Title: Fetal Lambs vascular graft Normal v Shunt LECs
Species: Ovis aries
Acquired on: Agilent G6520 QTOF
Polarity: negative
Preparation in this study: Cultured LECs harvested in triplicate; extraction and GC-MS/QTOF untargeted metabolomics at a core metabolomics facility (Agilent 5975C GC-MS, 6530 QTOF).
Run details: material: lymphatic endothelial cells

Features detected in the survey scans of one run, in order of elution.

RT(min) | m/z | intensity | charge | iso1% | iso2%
5.82 | 739.381 | 1.7e3 | - | - | -
5.82 | 711.534 | 1.5e3 | - | - | -
5.82 | 1177.022 | 1.5e3 | - | - | -
5.82 | 595.633 | 1.4e3 | - | - | -
5.82 | 762.369 | 1.4e3 | - | - | -
5.84 | 851.292 | 2.6e3 | - | - | -
5.84 | 939.212 | 2.5e3 | - | - | -
5.84 | 997.153 | 2.5e3 | - | - | -
5.84 | 494.756 | 2.3e3 | - | - | -
5.85 | 969.179 | 3.7e3 | - | - | -
5.85 | 881.248 | 3.5e3 | - | - | -
5.85 | 822.320 | 3.2e3 | - | - | -
5.85 | 1177.002 | 1.9e3 | - | - | -
5.85 | 554.694 | 1.9e3 | - | - | -
5.85 | 552.702 | 1.7e3 | - | - | -
5.85 | 479.738 | 1.7e3 | - | - | -
5.85 | 964.199 | 1.6e3 | - | - | -
5.87 | 826.295 | 3.0e3 | - | - | -
5.87 | 973.167 | 2.5e3 | - | - | -
5.87 | 728.546 | 1.5e3 | - | - | -
5.87 | 848.348 | 1.4e3 | - | - | -
5.89 | 1116.042 | 3.7e3 | - | - | -
5.89 | 535.687 | 1.9e3 | - | - | -
5.89 | 524.633 | 1.7e3 | - | - | -
5.89 | 256.903 | 1.7e3 | - | - | -
5.89 | 338.922 | 1.6e3 | - | - | -
5.89 | 672.441 | 1.4e3 | - | - | -
5.90 | 412.793 | 1.6e3 | - | - | -
5.90 | 610.639 | 1.6e3 | - | - | -
5.92 | 1115.061 | 2.9e3 | - | - | -
5.92 | 120.045 | 2.2e3 | - | - | -
5.92 | 1120.041 | 1.6e3 | - | - | -
5.92 | 786.480 | 1.4e3 | - | - | -
5.92 | 1083.116 | 1.4e3 | - | - | -
5.94 | 649.458 | 4.4e3 | - | - | -
5.94 | 217.001 | 3.6e3 | - | - | -
5.94 | 1058.098 | 3.1e3 | - | - | -
5.94 | 768.349 | 2.7e3 | - | - | -
5.94 | 958.832 | 2.2e3 | - | - | -
5.94 | 477.744 | 2.2e3 | - | - | -
5.94 | 904.396 | 2.0e3 | - | - | -
5.94 | 586.568 | 1.6e3 | - | - | -
5.94 | 785.378 | 1.4e3 | - | - | -
5.95 | 1058.090 | 3.7e3 | - | - | -
5.95 | 1060.088 | 3.0e3 | - | - | -
5.95 | 788.351 | 1.8e3 | - | - | -
5.95 | 1172.004 | 1.6e3 | - | - | -
5.95 | 1140.135 | 1.5e3 | - | - | -
5.95 | 1066.746 | 1.4e3 | - | - | -
5.97 | 795.331 | 5.4e3 | - | - | -
5.97 | 974.162 | 4.1e3 | - | - | -
5.97 | 1056.102 | 3.1e3 | - | - | -
5.97 | 438.814 | 2.3e3 | - | - | -
5.97 | 332.730 | 1.9e3 | - | - | -
5.97 | 762.360 | 1.6e3 | - | - | -
5.97 | 1138.178 | 1.5e3 | - | - | -
5.99 | 913.220 | 4.0e3 | - | - | -
5.99 | 619.484 | 3.7e3 | - | - | -
5.99 | 1117.045 | 3.7e3 | - | - | -
5.99 | 1089.063 | 3.1e3 | - | - | -
5.99 | 1029.874 | 2.6e3 | - | - | -
5.99 | 614.492 | 2.5e3 | - | - | -
5.99 | 906.385 | 1.9e3 | - | - | -
5.99 | 1176.024 | 1.9e3 | - | - | -
5.99 | 496.760 | 1.8e3 | - | - | -
5.99 | 554.705 | 1.8e3 | - | - | -
5.99 | 1120.031 | 1.7e3 | - | - | -
5.99 | 733.382 | 1.7e3 | - | - | -
5.99 | 967.696 | 1.6e3 | - | - | -
5.99 | 1054.127 | 1.5e3 | - | - | -
5.99 | 193.021 | 1.4e3 | - | - | -
5.99 | 626.472 | 1.4e3 | - | - | -
6.00 | 96.930 | 5.1e3 | - | - | -
6.00 | 969.175 | 4.8e3 | - | - | -
6.00 | 763.360 | 3.2e3 | - | - | -
6.00 | 787.378 | 2.7e3 | - | - | -
6.00 | 1174.996 | 2.5e3 | - | - | -
6.00 | 1092.054 | 1.9e3 | - | - | -
6.00 | 1003.137 | 1.5e3 | 1 | 74 | -
6.00 | 649.555 | 1.4e3 | - | - | -
6.02 | 789.374 | 3.4e3 | - | - | -
6.02 | 1114.049 | 3.1e3 | - | - | -
6.02 | 244.957 | 3.1e3 | - | - | -
6.02 | 1149.006 | 2.2e3 | - | - | -
6.02 | 320.913 | 1.6e3 | - | - | -
6.02 | 1086.732 | 1.4e3 | - | - | -
6.02 | 1082.151 | 1.4e3 | - | - | -
6.02 | 440.812 | 1.4e3 | - | - | -
6.04 | 648.458 | 5.2e3 | - | - | -
6.04 | 765.355 | 4.6e3 | - | - | -
6.04 | 911.225 | 4.4e3 | - | - | -
6.04 | 274.779 | 2.9e3 | - | - | -
6.04 | 1024.132 | 2.8e3 | 1 | 58 | -
6.04 | 651.453 | 2.6e3 | - | - | -
6.04 | 646.469 | 2.6e3 | - | - | -
6.04 | 996.155 | 2.1e3 | - | - | -
6.04 | 214.832 | 1.8e3 | - | - | -
6.04 | 730.549 | 1.6e3 | - | - | -
6.04 | 705.408 | 1.5e3 | - | - | -
6.05 | 201.026 | 3.9e3 | - | - | -
6.05 | 1173.008 | 2.2e3 | - | - | -
6.05 | 742.370 | 1.9e3 | - | - | -
6.05 | 769.348 | 1.8e3 | - | - | -
6.05 | 908.375 | 1.6e3 | - | - | -
6.05 | 728.557 | 1.6e3 | - | - | -
6.07 | 800.317 | 5.6e3 | - | - | -
6.07 | 966.172 | 5.2e3 | 1 | 54 | -
6.07 | 882.251 | 4.7e3 | - | - | -
6.07 | 884.246 | 4.3e3 | - | - | -
6.07 | 1084.085 | 3.6e3 | - | - | -
6.07 | 881.336 | 2.8e3 | - | - | -
6.07 | 883.335 | 2.7e3 | - | - | -
6.07 | 1173.993 | 2.3e3 | - | - | -
6.07 | 802.316 | 2.3e3 | - | - | -
6.07 | 996.169 | 2.2e3 | - | - | -
6.07 | 1061.088 | 2.2e3 | - | - | -
6.07 | 885.340 | 2.1e3 | - | - | -
6.07 | 706.411 | 2.1e3 | - | - | -
6.07 | 552.714 | 2.0e3 | - | - | -
6.07 | 414.785 | 1.7e3 | - | - | -
6.07 | 568.525 | 1.6e3 | - | - | -
6.07 | 324.828 | 1.6e3 | 3 | 95 | -
6.09 | 823.306 | 5.0e3 | - | - | -
6.09 | 1087.067 | 4.2e3 | - | - | -
6.09 | 941.202 | 3.7e3 | - | - | -
6.09 | 880.258 | 3.4e3 | - | - | -
6.09 | 1059.102 | 3.2e3 | - | - | -
6.09 | 1091.058 | 1.8e3 | - | - | -
6.09 | 879.291 | 1.8e3 | - | - | -
6.09 | 612.653 | 1.4e3 | - | - | -
6.10 | 388.683 | 4.6e3 | - | - | -
6.10 | 1000.144 | 3.9e3 | - | - | -
6.10 | 679.428 | 3.9e3 | - | - | -
6.10 | 1057.097 | 3.6e3 | - | - | -
6.10 | 791.366 | 3.5e3 | - | - | -
6.10 | 732.393 | 3.5e3 | - | - | -
6.10 | 379.056 | 3.1e3 | - | - | -
6.10 | 939.205 | 3.0e3 | - | - | -
6.10 | 300.976 | 2.9e3 | - | - | -
6.10 | 707.404 | 2.2e3 | - | - | -
6.10 | 590.513 | 2.0e3 | - | - | -
6.10 | 944.193 | 1.9e3 | 1 | 57 | -
6.10 | 416.774 | 1.7e3 | - | - | -
6.10 | 978.849 | 1.7e3 | - | - | -
6.10 | 192.880 | 1.7e3 | - | - | -
6.10 | 196.874 | 1.6e3 | - | - | -
6.10 | 684.418 | 1.5e3 | - | - | -
6.10 | 157.125 | 1.4e3 | - | - | -
6.10 | 304.973 | 1.4e3 | - | - | -
6.12 | 154.065 | 5.4e3 | - | - | -
6.12 | 856.270 | 4.9e3 | - | - | -
6.12 | 283.250 | 3.9e3 | - | - | -
6.12 | 1147.007 | 3.8e3 | 1 | 102 | -
6.12 | 508.577 | 3.3e3 | - | - | -
6.12 | 436.816 | 3.0e3 | - | - | -
6.12 | 274.780 | 2.9e3 | - | - | -
6.12 | 885.244 | 2.9e3 | - | - | -
6.12 | 254.890 | 2.6e3 | - | - | -
6.12 | 1002.139 | 2.6e3 | - | - | -
6.12 | 1034.107 | 2.3e3 | - | - | -
6.12 | 1176.007 | 2.1e3 | - | - | -
6.12 | 1150.007 | 2.1e3 | - | - | -
6.12 | 302.973 | 1.9e3 | - | - | -
6.12 | 434.824 | 1.7e3 | - | - | -
6.12 | 380.788 | 1.6e3 | - | - | -
6.12 | 996.881 | 1.5e3 | - | - | -
6.12 | 276.936 | 1.4e3 | - | - | -
6.14 | 740.373 | 4.3e3 | - | - | -
6.14 | 382.693 | 4.0e3 | - | - | -
6.14 | 735.383 | 3.9e3 | - | - | -
6.14 | 1090.059 | 3.6e3 | - | - | -
6.14 | 1115.053 | 3.6e3 | - | - | -
6.14 | 252.893 | 2.4e3 | - | - | -
6.14 | 858.267 | 2.3e3 | - | - | -
6.14 | 414.779 | 2.2e3 | - | - | -
6.14 | 1033.852 | 1.9e3 | - | - | -
6.14 | 652.453 | 1.8e3 | - | - | -
6.14 | 390.681 | 1.7e3 | - | - | -
6.14 | 1185.976 | 1.4e3 | - | - | -
6.15 | 566.525 | 5.4e3 | - | - | -
6.15 | 881.261 | 4.7e3 | - | - | -
6.15 | 279.220 | 4.7e3 | 1 | 27 | -
6.15 | 766.353 | 4.2e3 | - | - | -
6.15 | 999.148 | 4.0e3 | - | - | -
6.15 | 624.475 | 3.8e3 | - | - | -
6.15 | 647.462 | 3.8e3 | - | - | -
6.15 | 851.284 | 3.2e3 | - | - | -
6.15 | 1085.077 | 3.1e3 | - | - | -
6.15 | 1143.022 | 2.8e3 | - | - | -
6.15 | 909.237 | 2.7e3 | - | - | -
6.15 | 827.299 | 2.2e3 | - | - | -
6.15 | 1055.120 | 2.1e3 | - | - | -
6.15 | 708.406 | 2.0e3 | 1 | 71 | -
6.15 | 733.386 | 1.9e3 | - | - | -
6.15 | 256.890 | 1.9e3 | - | - | -
6.15 | 589.512 | 1.8e3 | - | - | -
6.15 | 938.211 | 1.8e3 | - | - | -
6.15 | 855.874 | 1.8e3 | - | - | -
6.15 | 1025.128 | 1.7e3 | - | - | -
6.15 | 591.507 | 1.7e3 | - | - | -
